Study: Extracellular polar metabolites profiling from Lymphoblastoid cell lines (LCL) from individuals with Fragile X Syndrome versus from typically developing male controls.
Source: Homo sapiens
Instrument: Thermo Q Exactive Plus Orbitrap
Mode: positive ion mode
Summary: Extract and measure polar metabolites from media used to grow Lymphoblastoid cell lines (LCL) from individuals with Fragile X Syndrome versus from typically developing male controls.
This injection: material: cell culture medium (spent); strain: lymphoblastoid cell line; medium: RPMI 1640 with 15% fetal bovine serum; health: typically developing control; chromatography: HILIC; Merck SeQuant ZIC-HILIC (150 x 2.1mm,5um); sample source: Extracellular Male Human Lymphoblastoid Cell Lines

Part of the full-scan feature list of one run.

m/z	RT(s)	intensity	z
86.097	517	8.7e5	-
210.087	519	7.5e5	1
365.105	519	6.7e5	-
104.071	519	5.7e5	-
168.069	519	5.1e5	-
227.114	520	1.6e7	1
102.055	520	4.2e6	1
139.123	520	9.9e5	-
95.061	520	7.0e5	-
175.071	522	2.6e6	1
129.066	522	1.3e6	-
110.071	523	1.4e7	1
242.077	523	4.3e6	1
192.024	523	1.1e6	-
88.040	523	6.7e5	-
148.060	525	6.0e7	1
156.077	525	3.9e7	1
84.045	525	1.9e7	-
102.055	525	5.5e6	1
106.050	525	4.8e6	1
118.061	525	3.1e6	1
131.053	525	2.0e6	-
88.076	527	7.4e6	-
113.071	527	9.1e5	-
199.044	529	1.8e6	1
159.076	532	1.1e7	1
176.103	532	8.8e6	1
198.085	532	4.4e6	1
184.073	532	2.1e6	1
214.059	532	5.4e5	-
162.076	533	7.2e5	-
74.097	535	1.3e7	-
88.076	536	7.1e6	-
134.045	536	2.6e6	1
111.092	536	2.3e6	-
178.009	536	7.8e5	-
70.066	536	7.5e5	-
131.162	536	5.3e5	-
164.074	537	1.1e6	1
139.123	546	1.0e6	-
276.119	548	7.9e5	1
111.055	549	5.3e5	-
284.995	562	9.2e5	-
278.987	562	7.1e5	-
263.013	564	5.7e6	1
285.021	564	8.6e5	1
241.031	565	2.2e7	1
74.097	565	1.2e7	-
104.107	568	2.1e7	-
72.081	577	1.9e6	-
110.060	578	8.3e5	-
126.055	578	5.3e5	-
148.060	579	7.2e5	-
438.842	579	5.9e5	-
74.097	584	1.4e7	1
218.124	585	8.3e5	1
104.107	588	2.3e8	-
88.076	589	7.1e6	-
310.113	591	5.1e5	1
104.107	592	2.3e8	-
74.097	595	1.1e7	-
144.982	595	6.5e5	-
104.107	597	3.0e8	1
105.110	597	1.7e7	1
104.111	601	1.7e6	-
104.112	601	8.2e5	-
74.097	608	1.4e7	1
337.171	610	2.0e6	1
122.071	611	2.4e6	-
295.150	611	1.1e6	1
114.091	611	8.8e5	-
74.097	612	1.5e7	1
144.048	612	9.8e5	-
265.111	614	4.8e6	1
96.081	614	1.5e6	-
142.948	614	6.2e5	-
171.149	618	2.6e6	-
130.050	620	8.6e5	-
88.076	621	6.9e6	-
175.144	621	1.9e6	-
74.097	623	1.4e7	-
72.081	623	2.0e6	-
104.107	624	2.0e7	1
175.144	627	2.7e6	1
87.092	628	8.0e5	-
88.076	630	6.8e6	-
104.107	633	1.4e7	-
203.150	637	1.0e7	1
90.092	640	5.5e5	-
74.097	643	1.2e7	-
222.116	645	1.3e6	-
74.097	646	1.2e7	-
118.086	647	7.3e5	1
88.076	652	5.9e6	-
189.090	653	8.1e5	1
74.097	659	1.1e7	-
88.076	668	5.1e6	-
164.128	668	5.1e5	1
114.092	671	7.1e5	-
139.123	672	5.1e5	-
189.160	682	5.4e6	1
70.066	682	2.0e6	-
116.071	684	2.7e7	1
97.076	687	6.0e5	-
70.066	688	3.8e6	1
177.087	690	2.8e6	1
155.079	690	8.6e5	1
114.092	690	6.0e5	-
116.071	691	4.0e7	1
133.097	691	3.5e7	1
115.087	691	1.3e7	1
117.074	691	2.2e6	1
134.100	691	2.0e6	1
177.061	691	9.5e5	1
88.076	693	4.5e6	-
74.097	695	7.5e6	1
274.092	703	8.4e5	-
88.076	704	4.7e6	-
161.128	709	1.5e6	-
88.076	710	4.8e6	-
70.066	710	9.6e5	-
161.128	717	2.6e6	1
123.040	719	7.8e5	-
96.081	719	7.2e5	-
74.097	729	1.1e7	-
90.092	731	5.5e5	-
160.075	732	8.6e5	1
128.953	732	5.5e5	-
88.076	733	5.3e6	-
88.076	742	5.4e6	1
116.071	742	1.7e6	-
87.092	745	5.1e5	-
74.097	747	1.3e7	1
90.092	747	6.6e5	-
116.071	750	1.7e6	-
133.097	750	1.4e6	-
84.081	752	1.1e7	1
75.100	754	6.4e5	-
358.200	754	5.0e5	1
147.113	755	3.5e7	1
130.086	755	2.7e7	1
84.081	755	1.3e7	1
148.116	755	2.3e6	1
191.102	755	1.4e6	1
129.102	755	1.4e6	1
191.076	755	1.1e6	1
169.095	755	9.8e5	-
234.077	755	5.5e5	1
90.092	757	5.7e5	1
246.181	760	5.2e5	-
74.097	761	1.2e7	-
72.081	763	1.4e6	-
115.123	766	1.6e6	-
87.092	766	5.4e5	1
74.097	770	1.3e7	1
158.092	770	7.6e5	-
88.076	776	6.0e6	-
111.092	776	1.1e6	-
74.097	777	1.3e7	-
70.066	777	6.2e5	-
130.097	779	1.8e6	-
219.082	780	7.7e5	-
72.081	781	1.1e6	-
175.125	781	1.1e6	-
74.097	784	1.4e7	1
175.119	786	1.8e8	1
158.092	786	2.4e6	1
116.071	786	2.2e6	-
349.230	786	2.0e6	1
115.123	786	1.7e6	-
386.206	786	9.1e5	-
70.066	786	6.8e5	-
219.108	787	5.3e6	1
130.097	787	2.5e6	1
371.212	787	1.8e6	1
176.116	789	2.7e6	1
171.149	792	2.8e6	-
197.101	792	2.5e6	-
74.097	794	1.6e7	-
88.076	794	6.3e6	-
72.081	794	1.5e6	-
90.092	794	7.2e5	-
139.123	794	5.5e5	-
84.081	794	5.4e5	-
112.087	796	8.3e5	-
70.066	796	6.6e5	-
70.066	800	6.5e5	-
127.098	802	6.4e5	-
74.097	806	1.4e7	-
90.092	806	6.7e5	-
104.107	809	1.2e6	-
112.087	810	1.4e6	1
75.100	810	6.9e5	-
90.092	812	6.5e5	-
88.076	813	6.0e6	-
189.134	815	1.8e6	1
74.097	816	1.3e7	-
111.092	816	1.0e6	-
74.097	821	1.3e7	-
90.092	822	6.3e5	-
